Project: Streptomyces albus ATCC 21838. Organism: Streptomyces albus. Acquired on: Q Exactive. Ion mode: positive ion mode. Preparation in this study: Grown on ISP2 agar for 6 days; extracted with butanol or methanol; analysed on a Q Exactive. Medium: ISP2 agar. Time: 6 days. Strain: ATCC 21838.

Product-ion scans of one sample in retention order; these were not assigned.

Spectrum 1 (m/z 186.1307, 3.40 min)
vs [> 60 %]: m/z 163.1147
s [25–60 %]: m/z 93.0370,145.1041
m [5–25 %]: m/z 95.0163,107.0526,121.0677,127.0938
w [≤ 5 %]: m/z 83.0858,89.0421,135.0835,162.9070,181.1252

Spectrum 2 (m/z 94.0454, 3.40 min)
vs [> 60 %]: m/z 82.0143
m [5–25 %]: m/z 80.0349
w [≤ 5 %]: m/z 80.9457,83.0150,92.0000

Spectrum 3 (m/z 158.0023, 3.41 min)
vs [> 60 %]: m/z 106.9922,125.0026
s [25–60 %]: m/z 97.0080
m [5–25 %]: m/z 102.0917,111.9687
w [≤ 5 %]: m/z 84.9602,94.0768,120.8569,156.1330

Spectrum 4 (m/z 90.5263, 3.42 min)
vs [> 60 %]: m/z 88.0047
s [25–60 %]: m/z 88.0235
m [5–25 %]: m/z 84.9463,87.0044

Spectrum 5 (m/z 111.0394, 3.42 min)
vs [> 60 %]: m/z 88.0047
s [25–60 %]: m/z 97.0099
m [5–25 %]: m/z 87.0045
w [≤ 5 %]: m/z 83.0496,90.9480,91.0549,93.0703,106.0053

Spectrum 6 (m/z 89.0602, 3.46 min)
vs [> 60 %]: m/z 87.0045

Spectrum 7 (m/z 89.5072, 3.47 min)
vs [> 60 %]: m/z 87.0045
w [≤ 5 %]: m/z 87.5060,88.0066

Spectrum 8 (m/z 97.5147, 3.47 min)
vs [> 60 %]: m/z 86.0070
m [5–25 %]: m/z 88.9528,90.9480,95.0121

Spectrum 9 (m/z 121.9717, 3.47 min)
vs [> 60 %]: m/z 80.9456,116.9663
m [5–25 %]: m/z 98.9559
w [≤ 5 %]: m/z 88.0236,94.0736

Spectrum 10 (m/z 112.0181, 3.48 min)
vs [> 60 %]: m/z 89.0024
s [25–60 %]: m/z 88.9528
m [5–25 %]: m/z 98.0075
w [≤ 5 %]: m/z 83.0860,88.0049,100.9563,104.0064,107.0010,107.0131

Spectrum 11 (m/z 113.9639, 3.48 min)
vs [> 60 %]: m/z 90.9481,113.9638
m [5–25 %]: m/z 108.9582
w [≤ 5 %]: m/z 86.0607,91.0015,96.0811

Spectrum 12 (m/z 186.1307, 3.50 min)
vs [> 60 %]: m/z 163.1147
s [25–60 %]: m/z 145.1041
m [5–25 %]: m/z 93.0370,95.0163,107.0524,127.0937
w [≤ 5 %]: m/z 83.0859,89.0419,121.0681,162.9073,181.1251

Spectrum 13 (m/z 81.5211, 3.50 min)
vs [> 60 %]: m/z 81.0176,81.0705
w [≤ 5 %]: m/z 81.0453

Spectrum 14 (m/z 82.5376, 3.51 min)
vs [> 60 %]: m/z 80.0350
m [5–25 %]: m/z 80.9318

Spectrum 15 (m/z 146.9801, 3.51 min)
vs [> 60 %]: m/z 123.9645
m [5–25 %]: m/z 84.9604,105.9541,124.0152
w [≤ 5 %]: m/z 91.0547,119.0860,128.9508,133.9598,146.9801

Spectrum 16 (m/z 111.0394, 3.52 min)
vs [> 60 %]: m/z 88.0047
s [25–60 %]: m/z 97.0099
m [5–25 %]: m/z 87.0046,93.0702
w [≤ 5 %]: m/z 83.0498,86.9867,91.0546,102.0452

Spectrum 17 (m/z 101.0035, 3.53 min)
vs [> 60 %]: m/z 83.0497
s [25–60 %]: m/z 89.0024
m [5–25 %]: m/z 90.0011,98.0077
w [≤ 5 %]: m/z 94.9527

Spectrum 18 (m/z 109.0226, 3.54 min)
vs [> 60 %]: m/z 86.0069
s [25–60 %]: m/z 81.0705
m [5–25 %]: m/z 95.0118
w [≤ 5 %]: m/z 81.0338,92.9192,107.0854

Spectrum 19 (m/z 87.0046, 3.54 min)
vs [> 60 %]: m/z 87.0045
w [≤ 5 %]: m/z 80.5382,84.7512,84.7818

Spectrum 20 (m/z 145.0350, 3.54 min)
vs [> 60 %]: m/z 121.9663
s [25–60 %]: m/z 122.0193
m [5–25 %]: m/z 103.9558
w [≤ 5 %]: m/z 81.0147,84.9603,93.0370,95.0163,97.0079,104.0088,131.9619

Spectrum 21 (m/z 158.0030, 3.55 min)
vs [> 60 %]: m/z 106.9922,125.0026
s [25–60 %]: m/z 97.0080
m [5–25 %]: m/z 102.0915,158.0028
w [≤ 5 %]: m/z 80.9050,84.9601,111.9687,139.9817

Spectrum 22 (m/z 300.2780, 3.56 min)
vs [> 60 %]: m/z 140.1433
s [25–60 %]: m/z 263.7330
w [≤ 5 %]: m/z 184.9597,191.1026,192.2254,208.7594,300.2773

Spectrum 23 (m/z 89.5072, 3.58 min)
vs [> 60 %]: m/z 87.0045
w [≤ 5 %]: m/z 87.5061

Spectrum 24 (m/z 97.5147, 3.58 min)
vs [> 60 %]: m/z 86.0070
m [5–25 %]: m/z 88.9527,90.9481,95.0123

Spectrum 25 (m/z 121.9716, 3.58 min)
vs [> 60 %]: m/z 80.9456,116.9664
m [5–25 %]: m/z 88.0236,98.9560

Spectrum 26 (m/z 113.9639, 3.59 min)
vs [> 60 %]: m/z 90.9482
s [25–60 %]: m/z 113.9639
m [5–25 %]: m/z 91.0014,108.9585
w [≤ 5 %]: m/z 86.0605,91.0578,96.0812,97.0654

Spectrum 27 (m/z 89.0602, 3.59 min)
vs [> 60 %]: m/z 87.0045
w [≤ 5 %]: m/z 86.0068,86.5062

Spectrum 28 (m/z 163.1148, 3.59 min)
vs [> 60 %]: m/z 139.9821
m [5–25 %]: m/z 80.9456,116.9664
w [≤ 5 %]: m/z 84.9602,98.9559,163.1120

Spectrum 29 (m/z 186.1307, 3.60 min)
vs [> 60 %]: m/z 163.1147
s [25–60 %]: m/z 145.1042
m [5–25 %]: m/z 93.0371,95.0163,107.0525,127.0938
w [≤ 5 %]: m/z 83.0861,89.0422,117.0729,121.0681,135.0836,162.9076,181.1252,186.1302

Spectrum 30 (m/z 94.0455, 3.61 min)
vs [> 60 %]: m/z 82.0143
m [5–25 %]: m/z 80.0349,80.9455
w [≤ 5 %]: m/z 91.9999

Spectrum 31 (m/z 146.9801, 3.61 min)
vs [> 60 %]: m/z 123.9645
m [5–25 %]: m/z 84.9602,105.9541,124.0150
w [≤ 5 %]: m/z 91.0548,119.0858,133.9603,146.9803

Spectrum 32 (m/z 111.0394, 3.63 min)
vs [> 60 %]: m/z 88.0047
s [25–60 %]: m/z 97.0099
m [5–25 %]: m/z 87.0045,93.0704
w [≤ 5 %]: m/z 80.8939,81.0711,83.0497,83.0860,101.0257,106.0047

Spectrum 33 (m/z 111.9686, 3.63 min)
vs [> 60 %]: m/z 89.0024
s [25–60 %]: m/z 88.9529,98.0076
m [5–25 %]: m/z 111.9687
w [≤ 5 %]: m/z 87.0592,88.0046,90.9800,97.0104,102.0223,106.9630,107.0008

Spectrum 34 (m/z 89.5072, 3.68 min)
vs [> 60 %]: m/z 87.0046
w [≤ 5 %]: m/z 87.5061

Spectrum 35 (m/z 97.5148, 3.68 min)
vs [> 60 %]: m/z 86.0070
m [5–25 %]: m/z 88.9527
w [≤ 5 %]: m/z 95.0120

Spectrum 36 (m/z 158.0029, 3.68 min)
vs [> 60 %]: m/z 106.9923,125.0027
s [25–60 %]: m/z 97.0081
m [5–25 %]: m/z 102.0919
w [≤ 5 %]: m/z 84.9602,111.9687,116.1247,144.8894,158.0031

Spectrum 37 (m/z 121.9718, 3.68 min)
vs [> 60 %]: m/z 80.9456,116.9664
m [5–25 %]: m/z 98.9561
w [≤ 5 %]: m/z 88.0238

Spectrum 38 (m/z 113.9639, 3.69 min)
vs [> 60 %]: m/z 90.9482,113.9640
m [5–25 %]: m/z 91.0016,108.9586
w [≤ 5 %]: m/z 83.0867,91.0575,96.0812,97.0653

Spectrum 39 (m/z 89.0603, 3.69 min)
vs [> 60 %]: m/z 87.0045
w [≤ 5 %]: m/z 86.0069,86.5059

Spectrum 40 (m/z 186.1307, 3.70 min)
vs [> 60 %]: m/z 163.1148
s [25–60 %]: m/z 145.1042
m [5–25 %]: m/z 93.0371,95.0164,107.0526,127.0939
w [≤ 5 %]: m/z 83.0861,89.0422,117.0731,121.0681,135.0835,162.9070,181.1254,186.1307

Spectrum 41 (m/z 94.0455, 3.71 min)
vs [> 60 %]: m/z 82.0144
m [5–25 %]: m/z 80.0349
w [≤ 5 %]: m/z 92.0000,94.0419

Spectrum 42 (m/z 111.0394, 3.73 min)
vs [> 60 %]: m/z 88.0047
s [25–60 %]: m/z 97.0100
m [5–25 %]: m/z 87.0045,93.0704
w [≤ 5 %]: m/z 91.0547

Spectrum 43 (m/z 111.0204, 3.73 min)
vs [> 60 %]: m/z 88.0047
s [25–60 %]: m/z 97.0099
m [5–25 %]: m/z 87.0046,93.0702
w [≤ 5 %]: m/z 83.0496,91.0547,101.0259,106.0047

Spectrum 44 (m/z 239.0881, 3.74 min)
vs [> 60 %]: m/z 239.0889
m [5–25 %]: m/z 200.9186
w [≤ 5 %]: m/z 84.9601,142.9344,202.1568,228.9135

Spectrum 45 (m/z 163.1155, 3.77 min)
vs [> 60 %]: m/z 139.9820
m [5–25 %]: m/z 80.9455,98.9558,116.9663
w [≤ 5 %]: m/z 84.9602,145.0647,163.1122

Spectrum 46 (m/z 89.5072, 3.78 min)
vs [> 60 %]: m/z 87.0045
w [≤ 5 %]: m/z 87.5061

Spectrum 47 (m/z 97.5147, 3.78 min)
vs [> 60 %]: m/z 86.0070
m [5–25 %]: m/z 88.9529,90.9483
w [≤ 5 %]: m/z 95.0125

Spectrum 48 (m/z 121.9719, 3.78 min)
vs [> 60 %]: m/z 80.9456,116.9664
m [5–25 %]: m/z 98.9560
w [≤ 5 %]: m/z 88.0236,97.0079

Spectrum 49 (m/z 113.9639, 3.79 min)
vs [> 60 %]: m/z 90.9482,113.9639
m [5–25 %]: m/z 91.0016,96.0811,108.9586
w [≤ 5 %]: m/z 81.9962,86.0606,91.0577,97.0650,100.0067

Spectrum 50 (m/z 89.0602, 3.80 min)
vs [> 60 %]: m/z 87.0045
w [≤ 5 %]: m/z 86.0068

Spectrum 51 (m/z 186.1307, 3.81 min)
vs [> 60 %]: m/z 163.1147
s [25–60 %]: m/z 145.1042
m [5–25 %]: m/z 93.0371,95.0163,107.0525,127.0938
w [≤ 5 %]: m/z 81.0007,83.0860,89.0421,117.0732,121.0681,135.0836,181.1252,186.1311

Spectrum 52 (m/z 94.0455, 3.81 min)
vs [> 60 %]: m/z 82.0143
m [5–25 %]: m/z 80.0350
w [≤ 5 %]: m/z 80.9454,91.0018,92.0000

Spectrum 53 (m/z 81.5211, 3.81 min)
vs [> 60 %]: m/z 81.0175,81.0704
m [5–25 %]: m/z 81.0457,81.0533

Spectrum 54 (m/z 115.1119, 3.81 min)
vs [> 60 %]: m/z 97.0652
s [25–60 %]: m/z 90.9480
m [5–25 %]: m/z 82.9950,91.9485,92.0002
w [≤ 5 %]: m/z 109.0100

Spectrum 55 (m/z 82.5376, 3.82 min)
vs [> 60 %]: m/z 80.0348

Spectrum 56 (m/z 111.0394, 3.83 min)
vs [> 60 %]: m/z 88.0047
s [25–60 %]: m/z 97.0099
m [5–25 %]: m/z 87.0046,93.0703
w [≤ 5 %]: m/z 81.9440,83.0494,91.0545,106.0043

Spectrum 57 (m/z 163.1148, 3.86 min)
vs [> 60 %]: m/z 139.9820
m [5–25 %]: m/z 80.9456,116.9663
w [≤ 5 %]: m/z 84.9601,98.9558,145.0644,163.1128

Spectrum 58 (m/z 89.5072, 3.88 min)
vs [> 60 %]: m/z 87.0045
w [≤ 5 %]: m/z 87.5059

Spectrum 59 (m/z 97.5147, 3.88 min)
vs [> 60 %]: m/z 86.0070
m [5–25 %]: m/z 90.9483
w [≤ 5 %]: m/z 83.0304,88.9530,95.0504

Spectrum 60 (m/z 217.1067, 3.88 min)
vs [> 60 %]: m/z 155.0700,173.0806,217.1059
s [25–60 %]: m/z 111.0441
m [5–25 %]: m/z 83.0497,89.0601,101.0601,129.0538,129.0697,130.0322,193.9480
w [≤ 5 %]: m/z 95.0867,135.1174,199.0965

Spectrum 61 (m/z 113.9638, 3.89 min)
vs [> 60 %]: m/z 90.9481,113.9638
m [5–25 %]: m/z 91.0014,96.0814,108.9585
w [≤ 5 %]: m/z 81.9964,84.9601,91.0579,97.0651

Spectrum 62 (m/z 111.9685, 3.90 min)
vs [> 60 %]: m/z 89.0024
s [25–60 %]: m/z 88.9529,98.0076
m [5–25 %]: m/z 111.9686
w [≤ 5 %]: m/z 84.9597,88.0046,95.9835

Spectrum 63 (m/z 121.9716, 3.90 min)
vs [> 60 %]: m/z 80.9456,116.9663
s [25–60 %]: m/z 98.9559
w [≤ 5 %]: m/z 94.0735,105.0339

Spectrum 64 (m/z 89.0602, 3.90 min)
vs [> 60 %]: m/z 87.0045

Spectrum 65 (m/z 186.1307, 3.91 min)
vs [> 60 %]: m/z 163.1147
s [25–60 %]: m/z 145.1042
m [5–25 %]: m/z 93.0370,95.0163,107.0525,127.0937
w [≤ 5 %]: m/z 83.0861,89.0423,103.0577,117.0731,121.0680,135.0837,181.1256,186.1304

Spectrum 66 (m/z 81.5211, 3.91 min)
vs [> 60 %]: m/z 81.0175,81.0704

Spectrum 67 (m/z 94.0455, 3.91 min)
vs [> 60 %]: m/z 82.0143
m [5–25 %]: m/z 80.0350,80.9454,91.0014

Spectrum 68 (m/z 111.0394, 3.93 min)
vs [> 60 %]: m/z 88.0047
s [25–60 %]: m/z 97.0100
m [5–25 %]: m/z 87.0045,93.0704
w [≤ 5 %]: m/z 83.0499,86.0066,90.9473,91.0546,101.0255

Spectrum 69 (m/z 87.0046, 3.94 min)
vs [> 60 %]: m/z 87.0046
m [5–25 %]: m/z 85.0075

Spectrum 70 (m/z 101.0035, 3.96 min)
vs [> 60 %]: m/z 83.0496
s [25–60 %]: m/z 89.0024
m [5–25 %]: m/z 90.0012,98.0078

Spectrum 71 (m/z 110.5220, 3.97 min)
vs [> 60 %]: m/z 87.0045
m [5–25 %]: m/z 88.0047,96.0097,97.0099
w [≤ 5 %]: m/z 83.0497,85.0074,90.9481,100.0245,105.0035,108.9586

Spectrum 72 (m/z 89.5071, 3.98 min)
vs [> 60 %]: m/z 87.0045
w [≤ 5 %]: m/z 87.5059

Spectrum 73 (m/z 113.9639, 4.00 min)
vs [> 60 %]: m/z 90.9482,113.9639
m [5–25 %]: m/z 91.0014,108.9589
w [≤ 5 %]: m/z 81.9965,86.0608,91.0578,96.0811,97.0652

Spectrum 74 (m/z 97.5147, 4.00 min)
vs [> 60 %]: m/z 86.0071
m [5–25 %]: m/z 88.9529,90.9482,95.0120

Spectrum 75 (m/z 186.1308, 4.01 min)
vs [> 60 %]: m/z 163.1147
s [25–60 %]: m/z 93.0370,145.1041
m [5–25 %]: m/z 95.0162,107.0526,127.0939,162.9071
w [≤ 5 %]: m/z 83.0861,84.9600,89.0422,121.0680,130.1231,135.0837,181.1249

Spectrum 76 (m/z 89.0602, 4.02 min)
vs [> 60 %]: m/z 87.0045
w [≤ 5 %]: m/z 86.5062

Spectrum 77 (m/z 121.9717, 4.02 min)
vs [> 60 %]: m/z 80.9456,116.9664
m [5–25 %]: m/z 98.9560
w [≤ 5 %]: m/z 88.0235,105.0335,118.9704

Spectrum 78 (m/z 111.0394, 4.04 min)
vs [> 60 %]: m/z 88.0047
s [25–60 %]: m/z 97.0099
m [5–25 %]: m/z 87.0045
w [≤ 5 %]: m/z 83.0499,91.0548,93.0701,106.0148

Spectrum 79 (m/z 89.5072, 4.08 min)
vs [> 60 %]: m/z 87.0045
w [≤ 5 %]: m/z 87.5063

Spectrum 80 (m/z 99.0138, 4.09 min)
vs [> 60 %]: m/z 87.0046
s [25–60 %]: m/z 88.0047
m [5–25 %]: m/z 81.0704,90.9482,96.0097,97.0098
w [≤ 5 %]: m/z 80.9456

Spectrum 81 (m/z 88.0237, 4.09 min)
vs [> 60 %]: m/z 86.0072
s [25–60 %]: m/z 88.0221
m [5–25 %]: m/z 85.0073

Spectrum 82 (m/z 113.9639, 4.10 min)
vs [> 60 %]: m/z 90.9481,113.9639
m [5–25 %]: m/z 81.9964,91.0015,108.9585
w [≤ 5 %]: m/z 86.0605,91.0576,96.0812,97.0650,100.9429

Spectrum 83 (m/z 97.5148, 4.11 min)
vs [> 60 %]: m/z 86.0069
m [5–25 %]: m/z 88.9529,90.9481

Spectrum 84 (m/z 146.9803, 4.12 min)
vs [> 60 %]: m/z 123.9645
m [5–25 %]: m/z 105.9541,124.0150
w [≤ 5 %]: m/z 84.9601,119.0855,133.9602,146.9803

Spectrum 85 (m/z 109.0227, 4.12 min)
vs [> 60 %]: m/z 86.0070
m [5–25 %]: m/z 81.0704
w [≤ 5 %]: m/z 81.0339,91.0546,95.0120

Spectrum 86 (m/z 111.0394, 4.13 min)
vs [> 60 %]: m/z 88.0047
s [25–60 %]: m/z 97.0098
m [5–25 %]: m/z 87.0045,93.0702
w [≤ 5 %]: m/z 83.0496,84.9460,91.0546

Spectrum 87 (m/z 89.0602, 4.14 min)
vs [> 60 %]: m/z 87.0045
w [≤ 5 %]: m/z 86.0069,86.5061

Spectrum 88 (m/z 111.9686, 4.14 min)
vs [> 60 %]: m/z 89.0024
s [25–60 %]: m/z 98.0076
m [5–25 %]: m/z 88.9529,111.9685
w [≤ 5 %]: m/z 83.0862,90.9777,106.9632,107.0012

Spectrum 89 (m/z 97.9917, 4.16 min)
vs [> 60 %]: m/z 87.0045
m [5–25 %]: m/z 90.9481
w [≤ 5 %]: m/z 86.0070,96.0097

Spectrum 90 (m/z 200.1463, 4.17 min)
vs [> 60 %]: m/z 128.9508,177.1307,194.9432
s [25–60 %]: m/z 135.0838
m [5–25 %]: m/z 93.0370,95.0163,121.0681,135.9452,146.9611,148.9772,153.9561,155.0156,158.9611,176.9329

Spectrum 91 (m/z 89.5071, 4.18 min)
vs [> 60 %]: m/z 87.0045
w [≤ 5 %]: m/z 87.5061
